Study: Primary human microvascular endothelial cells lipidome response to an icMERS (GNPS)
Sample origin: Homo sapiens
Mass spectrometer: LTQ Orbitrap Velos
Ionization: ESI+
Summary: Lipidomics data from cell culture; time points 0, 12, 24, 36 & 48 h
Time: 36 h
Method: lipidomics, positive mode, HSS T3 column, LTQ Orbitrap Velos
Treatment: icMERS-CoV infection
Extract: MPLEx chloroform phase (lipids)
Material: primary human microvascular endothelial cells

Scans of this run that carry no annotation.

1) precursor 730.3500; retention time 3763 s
109.101,7; 156.826,4;
184.073,24; 339.288,45;
346.879,5; 363.966,4;
364.262,8; 367.320,30;
392.292,9; 730.351,100

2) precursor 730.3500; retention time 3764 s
309.351,9; 339.306,25;
364.242,47; 364.845,5;
367.399,19; 392.271,100;
418.477,9; 589.639,9;
670.717,6; 671.911,10;
674.588,6; 693.894,7;
694.828,8; 698.819,6;
711.744,58; 712.740,76;
713.696,19; 721.568,7

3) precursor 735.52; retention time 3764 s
95.085,6; 109.101,5;
184.073,100; 185.076,12;
322.013,9

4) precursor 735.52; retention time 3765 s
184.057,72; 185.070,5;
322.022,83; 361.374,43;
379.345,100; 675.756,4;
717.030,18; 717.909,30;
718.588,72

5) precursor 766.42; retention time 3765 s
102.127,10; 184.073,100;
185.076,4; 264.269,10;
294.314,47; 295.317,38;
340.319,17

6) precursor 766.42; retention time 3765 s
184.136,70; 264.206,33;
294.349,65; 467.506,21;
492.358,24; 493.575,25;
581.658,25; 586.608,46;
604.660,29; 625.606,76;
641.729,52; 679.625,22;
710.704,39; 723.725,48;
731.847,36; 747.819,30;
748.820,100; 749.690,53

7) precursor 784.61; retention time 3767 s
184.076,5; 391.410,16;
392.346,77; 393.320,92;
394.307,33; 643.662,100;
765.765,6; 766.708,24

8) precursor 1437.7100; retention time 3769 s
422.089,49; 558.436,38;
734.220,41; 777.356,41;
801.500,31; 826.603,68;
843.567,57; 844.618,67;
868.615,47; 881.691,100;
951.694,38; 1059.891,56;
1088.035,31; 1128.904,67;
1160.460,55; 1271.251,38;
1378.085,48; 1420.033,93

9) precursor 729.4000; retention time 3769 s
298.243,5; 341.962,34;
343.162,17; 351.348,31;
353.348,100; 354.408,18;
512.543,5; 588.738,7;
612.946,5; 653.919,8;
667.829,10; 669.859,6;
673.630,9; 697.025,9;
701.358,12; 710.804,11;
711.806,76; 712.498,87

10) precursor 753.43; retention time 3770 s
309.286,18; 340.358,13;
361.332,16; 362.388,21;
364.295,26; 365.267,23;
392.319,67; 393.327,38;
453.335,32; 479.440,15;
611.981,16; 612.603,31;
696.576,35; 697.642,48;
709.332,15; 734.673,47;
735.676,100; 736.620,22

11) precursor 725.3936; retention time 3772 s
333.375,25; 340.024,26;
351.381,100; 707.925,22;
708.571,38

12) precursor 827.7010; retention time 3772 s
184.058,100; 686.641,15;
809.717,22

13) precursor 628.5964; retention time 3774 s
262.298,59; 264.286,12;
280.305,6; 598.649,15;
610.651,100

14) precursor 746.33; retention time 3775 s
184.031,95; 407.374,5;
604.746,8; 605.601,100;
685.726,5; 709.693,5;
727.768,27; 728.679,16

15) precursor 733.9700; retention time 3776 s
184.073,100; 185.076,10

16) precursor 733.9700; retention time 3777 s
184.110,100; 592.802,6;
645.834,4; 673.755,4;
675.836,5; 687.749,5;
697.790,4; 715.784,21;
716.761,6

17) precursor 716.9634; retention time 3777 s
184.117,13; 364.695,7;
604.598,11; 609.374,13;
610.445,9; 628.487,8;
656.819,16; 657.678,17;
658.708,16; 659.789,10;
660.606,9; 661.570,49;
670.574,7; 680.868,17;
681.866,9; 689.105,7;
698.729,100; 699.703,93

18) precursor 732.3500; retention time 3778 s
184.065,100; 313.380,5;
364.284,4; 394.320,10;
420.360,11; 573.604,5;
591.693,33; 643.810,5;
658.788,6; 672.627,11;
673.784,4; 674.874,7;
676.637,10; 685.821,4;
687.064,4; 713.755,33;
714.831,43

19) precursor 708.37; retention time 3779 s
184.049,10; 339.761,6;
351.355,15; 494.574,5;
607.473,7; 645.755,5;
650.798,5; 652.673,7;
663.479,100; 673.193,4;
673.845,10; 689.776,16;
690.776,42; 691.722,14

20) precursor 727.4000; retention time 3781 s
333.386,24; 340.063,10;
341.122,9; 342.173,16;
351.345,85; 352.405,58;
353.410,75; 709.199,12;
710.371,100

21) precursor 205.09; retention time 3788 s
117.082,80; 187.109,100

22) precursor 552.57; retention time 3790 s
268.326,5; 284.334,8;
285.298,11; 286.296,6;
452.540,5; 495.467,4;
496.371,24; 506.583,6;
517.601,17; 533.787,5;
534.682,64; 535.589,100

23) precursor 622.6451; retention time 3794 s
566.475,4; 586.644,5;
604.646,100; 605.645,31

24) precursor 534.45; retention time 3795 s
151.188,5; 267.281,7;
268.303,9; 282.338,7;
296.356,7; 324.342,6;
352.425,7; 366.430,9;
408.478,9; 436.363,6;
450.539,6; 476.522,6;
478.519,8; 498.578,12;
502.580,6; 515.876,10;
516.570,100; 517.467,15

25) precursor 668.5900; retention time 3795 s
264.267,1; 282.279,1;
283.263,2; 300.288,1;
311.294,3; 312.296,2;
328.354,1; 356.388,1;
500.336,1; 555.393,3;
556.398,13; 612.461,7;
668.593,100

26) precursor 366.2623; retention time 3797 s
111.120,10; 236.195,8;
251.854,9; 254.221,7;
281.200,9; 292.358,9;
293.282,9; 296.212,27;
304.259,10; 310.377,16;
311.270,15; 320.952,14;
324.286,23; 331.377,16;
338.359,10; 348.425,100;
349.264,34; 350.199,10

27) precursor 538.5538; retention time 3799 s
95.085,19; 97.101,20;
109.101,23; 111.116,22;
123.117,33; 144.102,21;
239.236,100; 254.283,21;
267.267,71; 272.295,24;
282.315,32; 283.046,13;
298.306,15; 300.326,52;
368.352,20; 417.036,13;
464.517,32; 520.542,91

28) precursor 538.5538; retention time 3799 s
123.141,6; 167.062,6;
267.232,6; 300.355,6;
485.512,12; 502.605,5;
503.593,100; 520.688,46;
521.602,48

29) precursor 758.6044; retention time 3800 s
266.267,4; 313.277,12;
364.254,93; 367.328,26;
392.296,89; 395.322,35;
446.352,100; 617.552,5;
739.961,5; 740.652,41

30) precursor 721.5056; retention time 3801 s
184.040,79; 185.123,8;
256.275,12; 451.493,7;
580.617,17; 645.750,8;
646.762,9; 658.726,8;
660.767,23; 661.737,24;
663.713,17; 665.607,23;
676.816,8; 685.783,12;
686.750,57; 702.730,33;
703.744,100; 704.707,53
